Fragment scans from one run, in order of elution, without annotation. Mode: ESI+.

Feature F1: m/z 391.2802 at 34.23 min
strong (>30%): 148.9878 279.0972
medium (5-30%): 71.0665 113.0838 166.9822 260.9857

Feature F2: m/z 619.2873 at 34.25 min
strong (>30%): 563.2279 589.2717 619.2928
medium (5-30%): 361.1136 417.1958 507.1559

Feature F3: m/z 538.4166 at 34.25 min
strong (>30%): 104.1059 538.4158
medium (5-30%): 184.0710

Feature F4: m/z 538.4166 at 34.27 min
strong (>30%): 505.0492 520.4500 521.1664
medium (5-30%): 281.0164 282.8766 460.2902 477.2340 478.4093 522.1222
weak (<5%): 453.0968 506.2308

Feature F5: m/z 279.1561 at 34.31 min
strong (>30%): 167.0052 205.0535 261.1945
medium (5-30%): 149.0640 235.2397
weak (<5%): 163.2034 243.2432

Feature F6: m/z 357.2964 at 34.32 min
strong (>30%): 115.0378 267.9648 316.8546 326.8499
medium (5-30%): 227.9225 287.0037
weak (<5%): 317.8575

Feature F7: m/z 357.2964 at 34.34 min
strong (>30%): 115.0492 133.0043 245.1574 339.2317
medium (5-30%): 87.1216 113.1497 181.1239 211.2644 225.1362 227.1761 236.0936 255.3109 257.2146 266.9691 267.9605 269.0638 283.9372 286.3362 316.3441 340.2799 348.7640
weak (<5%): 145.1099 259.2093 341.0122

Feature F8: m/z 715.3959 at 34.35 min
strong (>30%): 603.2712 659.3326 715.3952
medium (5-30%): 547.2092

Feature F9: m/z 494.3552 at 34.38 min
strong (>30%): 322.3429 340.3533
medium (5-30%): 420.3187 476.3436 494.3536
weak (<5%): 155.0085

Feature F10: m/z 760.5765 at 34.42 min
strong (>30%): 183.9480
medium (5-30%): 219.0845 575.6249 617.4720 715.3658 742.5850 743.5807
weak (<5%): 220.1399 281.1587 675.3896

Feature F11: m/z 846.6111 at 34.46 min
strong (>30%): 661.6638 828.6094
medium (5-30%): 564.3135 648.5343 759.5947 761.5647 787.4633 788.5802 829.4552
weak (<5%): 591.4377 663.5992 790.5228

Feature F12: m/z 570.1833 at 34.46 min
strong (>30%): 133.0843
medium (5-30%): 96.0856 123.9598 147.0356 177.1101 237.8620 305.0692 311.2908 460.9322 465.2262 483.2455 535.2842 549.7501

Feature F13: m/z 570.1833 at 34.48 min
strong (>30%): 521.0992 553.4151
medium (5-30%): 371.1603 373.0736 509.4405 520.4273 551.4861 552.3732 561.9175
weak (<5%): 511.4549

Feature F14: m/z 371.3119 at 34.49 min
strong (>30%): 111.0428 129.0531 195.0336
medium (5-30%): 101.0586 116.9667 147.0634 268.9468 310.9933
weak (<5%): 329.0042

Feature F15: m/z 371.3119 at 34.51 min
strong (>30%): 241.0529 259.1086
medium (5-30%): 128.9671 146.9684 328.9591 355.0343
weak (<5%): 353.1101

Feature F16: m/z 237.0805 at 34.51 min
strong (>30%): 116.9667 195.0337
medium (5-30%): 134.9770 237.0803

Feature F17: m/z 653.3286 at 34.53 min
strong (>30%): 117.0087 245.0906 353.1833 383.1938 391.1024 447.1638 653.3278
medium (5-30%): 147.0188 184.0709 189.0287 211.0489 241.0594 259.0103 297.1219 323.1731 335.0402 361.0923 369.1773 401.2043 417.1538
weak (<5%): 159.0188 165.0288

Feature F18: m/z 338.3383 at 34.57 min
strong (>30%): 278.1173 320.2547 321.2362
medium (5-30%): 101.1337 149.1290 156.1833 163.1386 166.1425 170.0937 175.0707 185.0632 187.1972 190.1461 197.1079 212.8551 228.9987 233.2560 258.2504 260.1558 275.2889 279.3484 280.2778 281.3038 293.1309 296.2464 302.2892 304.2500 329.2449

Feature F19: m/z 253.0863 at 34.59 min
strong (>30%): 108.9253 116.9665 168.9819 195.0334 229.9205
medium (5-30%): 95.0843 109.1001 126.9356 132.9613 137.1305 150.9539 192.9996 196.1673 207.2080 211.0280 239.9163
weak (<5%): 121.0995 123.1149 150.9715 211.1436 211.9099 217.1921 235.1634

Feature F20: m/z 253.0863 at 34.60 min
strong (>30%): 193.0244 194.9644 211.0670 235.1022
medium (5-30%): 59.0876 111.0892 169.0527 207.1906 217.1970 225.1902
weak (<5%): 175.0360 177.0530 197.1411

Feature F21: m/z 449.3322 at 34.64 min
strong (>30%): 393.1936 431.3229
medium (5-30%): 193.1270 225.2148 243.1245 271.1286 286.1308 288.9137 291.2894 315.3440 349.8719 373.0933 375.3531 385.2190 389.1787 405.1859 413.4388 432.4447 433.3577 439.4153
weak (<5%): 155.0542 173.1588 197.1230 393.9467 403.3441 404.2531 423.2699

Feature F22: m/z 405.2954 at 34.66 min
strong (>30%): 149.0215
medium (5-30%): 97.0755 128.9512 164.9175 229.9205 365.8925
weak (<5%): 257.8849

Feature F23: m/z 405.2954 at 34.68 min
strong (>30%): 127.1374 261.0246 275.1930 279.1795 293.2011 387.3079
medium (5-30%): 71.0445 149.1083 166.9090 247.1054 265.1823 289.3083 307.2163 309.0249 345.2414 346.9879 361.1607 362.2819 363.2991 369.4277 373.2777 386.6760 388.2413
weak (<5%): 141.1499 195.2097 233.0675 263.1544 370.3600

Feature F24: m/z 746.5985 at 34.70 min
strong (>30%): 184.0126
medium (5-30%): 561.6066 605.6021 728.4962 729.6541

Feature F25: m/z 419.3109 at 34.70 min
strong (>30%): 149.0215
medium (5-30%): 102.8830 105.0310 109.1001 117.0681 119.0842 164.9189 192.1398 327.1052 353.8727 401.1602

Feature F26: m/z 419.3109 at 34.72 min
strong (>30%): 127.0402 275.1220 293.1615
medium (5-30%): 149.0296 297.2638 401.3252 402.2128
weak (<5%): 334.0949 360.6826 383.4099 411.4148

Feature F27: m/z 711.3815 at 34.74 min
strong (>30%): 612.9086 651.4908 692.8777 693.5885 694.4891
medium (5-30%): 173.1236 393.2325 405.0146 412.2883 414.2307 441.2883 519.5447 570.7094 581.1306 587.4885 591.4390 593.4333 594.7804 609.4552 610.2905 613.5991 622.3539 623.3826 650.7795 652.3542 667.4156 675.1467 681.2852

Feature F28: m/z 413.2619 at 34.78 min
strong (>30%): 255.1528 301.0918 312.2702 395.3015
medium (5-30%): 128.9942 269.1007 273.1660 287.2633 313.3494 355.3300 356.3373 357.3860 396.2564

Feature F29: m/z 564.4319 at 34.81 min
strong (>30%): 104.1059 564.4314
medium (5-30%): 184.0708
weak (<5%): 133.0844

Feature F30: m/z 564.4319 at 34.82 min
strong (>30%): 546.3099 547.3342
medium (5-30%): 371.1209 402.1520 477.3514 501.1821 503.3347 504.3222 505.3249 506.3764 521.4314 529.2092 537.2757 548.4379 564.4375
weak (<5%): 309.2757 533.7180

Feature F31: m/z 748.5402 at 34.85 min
strong (>30%): 183.9575 563.5175 730.5442
medium (5-30%): 185.0271 731.4677
weak (<5%): 586.4925 688.2880

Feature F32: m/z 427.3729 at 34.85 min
strong (>30%): 101.0587 111.0429 129.0532
medium (5-30%): 301.1383 315.1523

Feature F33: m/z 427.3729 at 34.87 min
strong (>30%): 269.1577
medium (5-30%): 128.9680 287.1727 409.2047
weak (<5%): 410.3676

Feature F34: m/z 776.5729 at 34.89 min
strong (>30%): 184.1606 591.5798 758.5815
medium (5-30%): 185.0945 316.2143 392.3260 407.3057 512.4253 520.3182 580.3324 604.3480 633.6392 636.2944 654.0367 676.5266 678.5098 691.3431 716.4438 717.5686 719.5159 744.5809 759.7458
weak (<5%): 305.2690 361.9585 565.6979 568.2531 577.6953 752.5605

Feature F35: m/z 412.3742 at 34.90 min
strong (>30%): 312.2860 412.3738
medium (5-30%): 255.2287 272.2550
weak (<5%): 356.3115

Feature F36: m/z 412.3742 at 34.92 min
strong (>30%): 312.2880
medium (5-30%): 255.2365 272.2260 301.0842 356.3356 395.3205
weak (<5%): 394.2360

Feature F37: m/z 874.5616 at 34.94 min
strong (>30%): 689.7095 787.6105
medium (5-30%): 287.1198 590.3832 592.1290 754.5260 769.6393 776.8969 816.5912 830.4010 856.5734 857.4011 865.4637
weak (<5%): 184.1833 367.1515 770.5287 788.7271 789.6818 815.6123 835.3450

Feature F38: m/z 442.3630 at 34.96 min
strong (>30%): 313.1587 357.0644 424.3789 425.3459
medium (5-30%): 129.0786 168.0961 186.9613 269.2799 271.1339 284.2836 288.0551 298.0297 299.2834 312.2124 328.1048 331.0965 339.0526 366.7476 369.4462 379.1930 383.9978 388.4529 397.3532 399.4018 405.9780 407.1926 410.3658 414.9654

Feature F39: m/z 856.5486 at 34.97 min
strong (>30%): 184.0708
medium (5-30%): 769.4637

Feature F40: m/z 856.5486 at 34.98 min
strong (>30%): 769.5283
medium (5-30%): 184.0785 572.3746 671.6282 770.6566 771.6936 797.4960 798.9208 821.6100 838.4158 839.4945
weak (<5%): 637.4026 638.3242

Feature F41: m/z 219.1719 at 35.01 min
strong (>30%): 145.1633 163.1738 177.0351 190.9794 201.0748
medium (5-30%): 107.0883 121.0956 135.1139 140.9868 149.0326 159.0268 173.1732

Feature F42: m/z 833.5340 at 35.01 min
strong (>30%): 107.0479 163.1096 219.1714
medium (5-30%): 184.0710 213.0882 380.1761 486.2165 498.2166 546.2526 592.2573 746.4678

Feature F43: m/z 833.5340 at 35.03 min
strong (>30%): 592.2029 648.2145 704.3218
medium (5-30%): 746.5339

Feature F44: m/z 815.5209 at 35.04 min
strong (>30%): 184.0709
medium (5-30%): 120.9647 185.0747 311.2544 385.2678 407.2510 431.2128 505.2249
weak (<5%): 207.9959

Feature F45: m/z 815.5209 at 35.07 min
strong (>30%): 431.2433 505.1712
medium (5-30%): 184.0016 407.2516 479.4950 630.7383 741.5092 755.3771 758.4540 779.4703 797.4186 798.5850
weak (<5%): 184.9895 311.3206 455.2366 461.0863 462.1994 477.2270 717.5652

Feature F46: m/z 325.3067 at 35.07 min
strong (>30%): 91.0533 95.0846 109.0999 223.9755 233.1620 265.9849
medium (5-30%): 97.1002 105.0317 107.0845 111.1148 111.9739 123.1154 135.1151 137.1305 149.1302 156.0352 193.1269 204.1694 222.9733 227.9218 235.2374 247.9689 257.2446 261.2802 264.9808 265.0043 293.1844 308.1523

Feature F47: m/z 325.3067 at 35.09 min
strong (>30%): 257.2880 307.2399
medium (5-30%): 81.1093 95.0910 137.1472 139.1597 165.1226 210.9749 213.0266 219.0281 227.0793 233.1477 235.0818 237.1607 253.1863 265.0613 266.0537 267.1756 269.1603 279.3405 289.2545 296.9235 308.2739 325.3022
weak (<5%): 177.0147 184.9403 197.0678 271.2453

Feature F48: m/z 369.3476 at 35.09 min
strong (>30%): 369.3495
medium (5-30%): 135.1151 147.1150 161.1305 324.3221 327.0739
weak (<5%): 95.0845 109.1000 111.1156 121.0997 123.1154 149.0428 149.1306 163.1458 175.1457 189.1612 201.1605 203.1768 215.1765 217.1923 229.1920 233.2237 243.2076 247.2385 257.2230 259.2385 273.2542 287.2695

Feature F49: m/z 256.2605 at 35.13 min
strong (>30%): 221.1981 238.1717 239.1613
medium (5-30%): 143.9924 156.1501 157.1136 167.1767 169.0412 186.2115 193.1632 196.1423 196.9272 198.1375 203.1507 225.9923
weak (<5%): 135.0929 179.2083 210.0398 211.0424 224.2126 229.0687

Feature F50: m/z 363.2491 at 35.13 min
strong (>30%): 149.0213 322.8484
medium (5-30%): 94.9371 95.0839 97.0994 109.1004 121.0993 123.1135 142.8616 157.1485 161.1409 191.9132 231.9189 251.0443 258.1512 263.1481 292.0693 303.1380 345.2145

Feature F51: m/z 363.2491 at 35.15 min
strong (>30%): 247.0621
medium (5-30%): 99.0523 149.0690 265.1519 345.2711 346.2395
weak (<5%): 302.9944

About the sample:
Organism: Homo sapiens
MS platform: LTQ Orbitrap Velos
Sample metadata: time: 24 h; method: lipidomics LC-MS/MS, positive mode, C18 column, LTQ Orbitrap Velos; treatment: mock infection; strain: Calu-3; material: cultured lung cells, lipid extract; extract: MPLEx chloroform/methanol, organic phase (lipids)
Data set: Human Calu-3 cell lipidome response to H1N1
